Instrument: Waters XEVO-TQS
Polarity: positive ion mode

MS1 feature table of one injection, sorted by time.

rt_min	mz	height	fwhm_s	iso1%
7.29	464.785	6.5e7	10	-
7.29	703.840	4.5e7	12	-
7.39	278.721	5.1e7	24	-
7.43	703.584	5.3e7	22	-
7.43	657.106	4.5e7	22	-
7.46	672.407	7.3e7	12	-
7.46	672.343	6.6e7	12	-
7.46	672.087	6.0e7	8	-
7.46	672.023	5.8e7	8	-
7.49	628.233	8.4e7	24	-
7.49	628.297	8.2e7	51	-
7.49	628.425	8.1e7	24	-
7.49	628.169	7.8e7	47	-
7.49	628.489	7.8e7	14	-
7.49	628.361	7.7e7	27	-
7.49	628.617	7.1e7	12	-
7.49	628.041	7.1e7	22	-
7.49	628.553	7.1e7	14	-
7.49	627.977	6.6e7	22	-
7.49	627.913	6.2e7	14	-
7.49	628.681	6.0e7	12	-
7.49	628.745	5.7e7	12	-
7.49	628.873	5.7e7	10	-
7.49	628.809	5.7e7	12	-
7.53	584.379	7.0e7	8	-
7.53	584.315	6.8e7	8	-
7.53	584.443	6.7e7	10	-
7.53	584.251	6.7e7	10	-
7.53	584.507	6.4e7	8	-
7.53	584.635	6.2e7	8	-
7.53	584.571	5.9e7	8	-
7.53	584.123	5.8e7	8	-
7.53	584.059	5.8e7	8	-
7.53	629.002	5.4e7	12	-
7.53	279.425	4.6e7	41	-
7.56	540.140	7.2e7	8	-
7.60	363.432	5.3e7	10	-
7.70	703.136	5.4e7	53	-
7.73	703.328	6.0e7	53	-
7.77	703.264	6.3e7	51	-
7.77	703.200	5.7e7	55	-
7.77	703.713	5.5e7	12	-
7.77	703.777	5.1e7	10	-
7.77	788.217	4.8e7	18	-
7.80	703.456	6.2e7	49	-
7.80	703.584	6.0e7	18	-
7.80	703.072	4.5e7	18	-
7.83	654.545	1.3e8	10	-
7.83	654.674	1.3e8	16	-
7.83	654.866	1.3e8	22	-
7.83	654.738	1.3e8	22	-
7.83	654.610	1.3e8	27	-
7.83	654.802	1.3e8	33	-
7.83	654.930	1.2e8	35	-
7.83	655.058	1.2e8	27	-
7.83	654.994	1.2e8	29	-
7.83	655.122	1.1e8	29	-
7.83	655.186	9.4e7	43	-
7.83	655.250	9.2e7	41	-
7.83	656.466	6.7e7	41	-
7.83	703.520	6.5e7	45	-
7.83	703.392	6.3e7	49	-
7.83	656.402	6.0e7	14	-
7.83	703.648	5.8e7	14	-
7.87	829.957	1.2e8	31	-
7.87	829.893	9.0e7	27	-
7.87	656.658	7.1e7	59	-
7.87	657.170	6.6e7	31	-
7.87	656.338	5.2e7	10	-
7.90	657.042	7.0e7	57	-
7.90	656.978	6.9e7	59	-
7.90	656.914	6.9e7	57	-
7.90	656.722	6.6e7	59	-
7.90	657.106	6.3e7	27	-
7.90	832.646	6.1e7	27	-
7.90	657.234	6.0e7	18	-
7.94	831.557	1.3e8	27	-
7.94	831.621	1.3e8	27	-
7.94	831.685	1.1e8	24	-
7.94	831.749	1.1e8	24	-
7.94	832.005	1.0e8	29	-
7.94	831.813	1.0e8	24	-
7.94	831.877	9.9e7	27	-
7.94	831.941	8.6e7	27	-
7.94	657.298	5.3e7	16	-
7.94	832.710	5.3e7	20	-
7.94	829.829	5.2e7	10	-
7.94	832.774	5.0e7	12	-
7.97	762.034	8.4e7	47	-
7.97	762.226	7.5e7	39	-
7.97	762.418	5.7e7	10	-
7.97	762.482	4.7e7	10	-
8.00	762.162	8.0e7	43	-
8.00	363.368	6.4e7	16	-
8.04	733.033	5.1e7	10	-
8.11	627.529	8.9e7	12	-
8.11	809.663	8.8e7	29	-
8.11	627.401	8.7e7	22	-
8.11	754.543	8.5e7	8	-
8.11	803.902	8.4e7	51	-
8.11	627.465	8.3e7	18	-
8.11	627.209	7.9e7	14	-
8.11	766.131	6.9e7	35	-
8.11	766.323	6.6e7	37	-
8.11	627.721	6.6e7	8	-
8.11	762.290	6.4e7	35	-
8.11	766.195	5.8e7	35	-
8.14	761.714	1.3e8	47	-
8.14	761.778	1.3e8	45	-
8.14	761.842	1.1e8	51	-
8.14	761.906	1.0e8	43	-
8.14	809.599	8.9e7	29	-
8.14	805.566	7.6e7	51	-
8.14	809.727	7.2e7	16	-
8.14	805.630	6.9e7	51	-
8.14	805.694	6.7e7	35	-
8.14	809.791	6.6e7	14	-
8.14	627.913	6.3e7	29	-
8.14	809.855	6.2e7	18	-
8.17	627.337	7.6e7	16	-
8.17	766.067	6.0e7	35	-
8.21	738.155	1.3e8	8	-
8.21	738.539	1.3e8	8	-
8.21	738.091	1.3e8	8	-
8.21	738.219	1.3e8	8	-
8.21	738.603	1.3e8	8	-
8.21	738.667	1.3e8	8	-
8.21	738.027	1.2e8	8	-
8.21	738.795	1.2e8	8	-
8.21	738.987	1.1e8	8	-
8.31	779.767	1.3e8	8	-
8.31	609.987	1.1e8	8	-
8.31	610.180	9.7e7	8	-
8.31	610.756	7.9e7	8	-
8.34	755.824	1.2e8	10	-
8.34	609.923	1.0e8	8	-
8.38	794.107	1.3e8	16	-
8.38	793.787	1.3e8	18	-
8.38	794.043	1.3e8	16	-
8.38	793.851	1.3e8	16	-
8.38	794.171	1.3e8	18	-
8.38	793.979	1.3e8	16	-
8.38	793.915	1.3e8	18	-
8.38	794.235	1.2e8	18	-
8.38	794.299	1.2e8	18	-
8.38	794.363	1.1e8	16	-
8.38	794.427	1.1e8	18	-
8.38	791.866	1.1e8	20	-
8.38	794.491	1.0e8	18	-
8.38	794.555	9.3e7	14	-
8.38	811.456	8.8e7	18	-
8.38	811.392	8.4e7	16	-
8.38	787.513	7.7e7	53	-
8.38	811.520	7.5e7	8	-
8.38	794.683	7.3e7	8	-
8.38	796.347	7.1e7	8	-
8.38	787.577	7.1e7	12	-
8.38	651.345	7.1e7	8	-
8.38	791.802	6.8e7	12	-
8.41	794.619	8.2e7	12	-
8.41	768.371	6.8e7	10	-
8.51	828.612	1.3e8	20	-
8.51	828.548	1.3e8	22	-
8.51	828.292	1.3e8	20	-
8.51	828.420	1.3e8	16	-
8.51	828.677	1.3e8	18	-
8.51	828.485	1.3e8	22	-
8.51	828.228	1.2e8	20	-
8.51	828.356	1.2e8	20	-
8.51	828.164	1.1e8	20	-
8.51	828.741	1.1e8	16	-
8.51	828.933	1.0e8	14	-
8.51	828.036	1.0e8	16	-
8.51	828.805	1.0e8	16	-
8.51	829.189	9.9e7	18	-
8.51	829.125	9.6e7	20	-
8.51	829.317	9.4e7	16	-
8.51	829.253	9.4e7	16	-
8.51	828.869	9.3e7	16	-
8.51	829.381	8.9e7	16	-
8.51	829.061	8.9e7	18	-
8.51	829.445	8.8e7	14	-
8.51	827.972	8.2e7	16	-
8.51	829.573	7.1e7	12	-
8.51	827.908	6.0e7	8	-
8.55	828.100	1.2e8	16	-
8.55	828.997	8.9e7	16	-
8.55	829.509	8.5e7	8	-
8.62	831.941	1.3e8	27	-
8.62	831.877	9.4e7	20	-
8.65	623.496	1.3e8	24	-
8.65	766.387	1.3e8	31	-
8.65	623.560	1.3e8	24	-
8.65	766.451	1.3e8	27	-
8.65	623.624	1.3e8	22	-
8.65	623.688	1.3e8	18	-
8.65	623.432	1.3e8	27	-
8.65	623.944	1.3e8	18	-
8.65	623.752	1.2e8	18	-
8.65	623.880	1.2e8	18	-
8.65	766.515	1.2e8	35	-
8.65	623.816	1.1e8	18	-
8.65	766.579	1.1e8	29	-
8.65	766.643	9.4e7	27	-
8.65	624.264	9.4e7	16	-
8.65	766.707	8.1e7	20	-
8.65	766.771	7.8e7	8	-
8.65	766.835	6.6e7	8	-
8.65	624.456	6.5e7	10	-
8.68	805.758	1.3e8	39	-
8.68	623.240	1.3e8	24	-
8.68	623.176	1.3e8	27	-
8.68	623.368	1.3e8	24	-
8.68	623.304	1.3e8	24	-
8.68	624.008	1.2e8	18	-
8.68	836.743	1.2e8	33	-
8.68	623.112	1.2e8	20	-
8.68	624.072	1.2e8	16	-
8.68	836.807	1.2e8	35	-
8.68	623.048	1.2e8	20	-
8.68	624.136	1.1e8	14	-
8.68	790.394	1.1e8	24	-
8.68	790.458	1.1e8	22	-
8.68	790.586	1.1e8	20	-
8.68	624.200	1.1e8	14	-
8.68	790.074	1.1e8	20	-
8.68	790.650	1.0e8	16	-
8.68	791.034	1.0e8	12	-
8.68	836.935	9.8e7	33	-
8.68	790.714	9.7e7	12	-
8.68	837.127	9.6e7	12	-
8.68	790.010	9.5e7	16	-
8.68	805.694	9.3e7	31	-
8.68	622.984	9.2e7	20	-
8.68	790.970	9.1e7	12	-
8.68	790.778	9.0e7	12	-
8.68	790.842	8.8e7	18	-
8.68	837.063	8.6e7	31	-
8.68	624.328	8.3e7	12	-
8.68	790.906	8.2e7	14	-
8.68	837.191	8.1e7	31	-
8.68	836.999	8.1e7	27	-
8.68	624.392	8.0e7	10	-
8.68	789.946	7.7e7	8	-
8.68	791.418	7.3e7	10	-
8.68	624.520	6.3e7	10	-
8.68	146.617	4.9e7	8	-
8.72	836.679	1.3e8	33	-
8.72	763.826	1.3e8	31	-
8.72	790.202	1.1e8	18	-
8.72	790.266	1.1e8	22	-
8.72	790.330	1.1e8	20	-
8.72	790.138	1.1e8	18	-
8.72	791.098	1.1e8	12	-
8.72	836.871	1.1e8	33	-
8.72	145.336	9.8e7	31	-
8.72	791.162	9.8e7	12	-
8.72	791.290	9.6e7	12	-
8.72	791.226	8.8e7	14	-
8.72	791.354	8.4e7	10	-
8.72	763.762	8.1e7	14	-
8.72	837.255	7.5e7	8	-
8.72	147.065	7.2e7	27	-
8.79	790.522	1.1e8	27	-
8.82	744.557	1.3e8	10	-
8.82	744.364	1.3e8	10	-
8.82	744.236	1.3e8	10	-
8.82	744.300	1.2e8	10	-
8.82	744.621	1.2e8	10	-
8.82	744.493	1.2e8	10	-
8.82	744.685	1.2e8	10	-
8.82	744.172	1.2e8	10	-
8.82	744.044	1.1e8	10	-
8.82	744.749	9.9e7	8	-
8.82	745.069	8.5e7	8	-
8.85	744.429	1.2e8	10	-
8.89	804.414	1.2e8	12	-
8.89	804.606	1.2e8	10	-
8.89	804.286	1.2e8	12	-
8.89	804.222	1.2e8	12	-
8.89	804.094	1.0e8	12	-
8.89	804.158	1.0e8	12	-
8.89	804.734	9.5e7	10	-
8.89	804.030	9.4e7	10	-
8.89	804.798	8.8e7	8	-
8.89	805.054	8.6e7	12	-
8.89	804.990	8.3e7	12	-
8.89	805.246	8.2e7	10	-
8.89	803.966	8.1e7	8	-
8.89	804.862	8.1e7	10	-
8.89	805.182	8.0e7	12	-
8.89	805.310	8.0e7	10	-
8.89	805.374	7.3e7	8	-
8.92	805.118	8.6e7	12	-
8.92	804.926	7.9e7	8	-
8.96	820.226	9.9e7	16	-
8.96	837.255	6.2e7	8	-
8.99	812.672	1.3e8	18	-
8.99	812.736	1.3e8	16	-
8.99	781.751	1.2e8	24	-
8.99	812.800	1.2e8	14	-
8.99	812.864	1.1e8	14	-
8.99	820.482	1.0e8	16	-
8.99	812.928	9.8e7	14	-
8.99	820.610	9.7e7	12	-
8.99	820.418	9.5e7	18	-
8.99	820.290	9.4e7	16	-
8.99	820.354	9.4e7	16	-
8.99	820.546	9.4e7	16	-
8.99	820.162	9.1e7	16	-
8.99	813.056	9.1e7	14	-
8.99	813.120	9.0e7	14	-
8.99	813.184	9.0e7	14	-
8.99	821.122	8.9e7	12	-
8.99	820.098	8.6e7	16	-
8.99	821.186	8.5e7	12	-
8.99	820.674	8.4e7	10	-
8.99	812.992	8.3e7	16	-
8.99	821.058	8.2e7	10	-
8.99	821.250	8.2e7	8	-
8.99	820.034	8.1e7	12	-
8.99	820.930	8.0e7	8	-
8.99	820.738	7.8e7	12	-
8.99	820.802	7.8e7	8	-
8.99	813.312	7.8e7	12	-
8.99	813.248	7.8e7	14	-
8.99	820.994	7.2e7	10	-
8.99	820.866	7.0e7	8	-
8.99	837.127	6.8e7	10	-
8.99	359.590	6.3e7	10	-
8.99	147.130	5.5e7	14	-
9.02	732.905	1.3e8	14	-
9.02	733.289	1.3e8	14	-
9.02	733.353	1.3e8	14	-
9.02	732.009	1.3e8	14	-
9.02	733.417	1.3e8	14	-
9.02	733.481	1.2e8	14	-
9.02	733.609	9.8e7	14	-
9.02	733.737	7.8e7	14	-
9.02	731.881	7.2e7	12	-
9.06	146.873	5.3e7	14	-
9.09	146.937	5.4e7	10	-
9.13	757.744	1.3e8	24	-
9.13	757.680	8.9e7	12	-
9.23	780.919	1.3e8	20	-
9.23	781.111	1.3e8	20	-
9.23	780.983	1.3e8	20	-
9.23	781.047	1.3e8	20	-
9.23	781.175	1.3e8	20	-
9.23	733.865	7.2e7	16	-
9.26	734.762	1.3e8	18	-
9.26	762.802	1.3e8	18	-
9.26	734.826	1.3e8	18	-
9.26	734.954	1.3e8	16	-
9.26	734.890	1.3e8	16	-
9.26	781.239	1.3e8	20	-
9.26	781.303	1.3e8	20	-
9.26	781.367	1.3e8	18	-
9.26	735.018	1.3e8	18	-
9.26	739.947	1.2e8	10	-
9.26	781.431	1.2e8	16	-
9.26	762.866	1.2e8	18	-
9.26	762.930	1.2e8	16	-
9.26	781.495	1.1e8	16	-
9.26	762.994	1.1e8	16	-
9.26	733.929	1.1e8	20	-
9.26	763.058	9.9e7	18	-
9.26	763.122	9.3e7	16	-
9.26	763.186	9.1e7	16	-
9.26	763.250	8.6e7	14	-
9.30	704.097	1.3e8	8	-
9.30	766.707	1.3e8	10	-
9.30	740.651	1.3e8	8	-
9.30	765.939	1.3e8	10	-
9.30	704.161	1.3e8	8	-
9.30	770.356	1.3e8	8	-
9.30	788.153	1.3e8	14	-
9.30	704.033	1.3e8	8	-
9.30	704.289	1.3e8	8	-
9.30	740.011	1.3e8	12	-
9.30	704.225	1.3e8	10	-
9.30	740.779	1.3e8	10	-
9.30	788.025	1.3e8	14	-
9.30	733.993	1.3e8	22	-
9.30	740.907	1.3e8	8	-
9.30	766.771	1.3e8	10	-
9.30	766.835	1.3e8	10	-
9.30	740.843	1.3e8	8	-
9.30	716.196	1.3e8	8	-
9.30	788.217	1.3e8	18	-
9.30	735.082	1.3e8	18	-
9.30	788.089	1.3e8	14	-
9.30	788.345	1.3e8	12	-
9.30	767.091	1.3e8	10	-
9.30	765.875	1.3e8	8	-
9.30	735.146	1.2e8	18	-
9.30	788.409	1.2e8	10	-
9.30	716.452	1.2e8	8	-
9.30	788.281	1.2e8	14	-
9.30	741.164	1.2e8	10	-
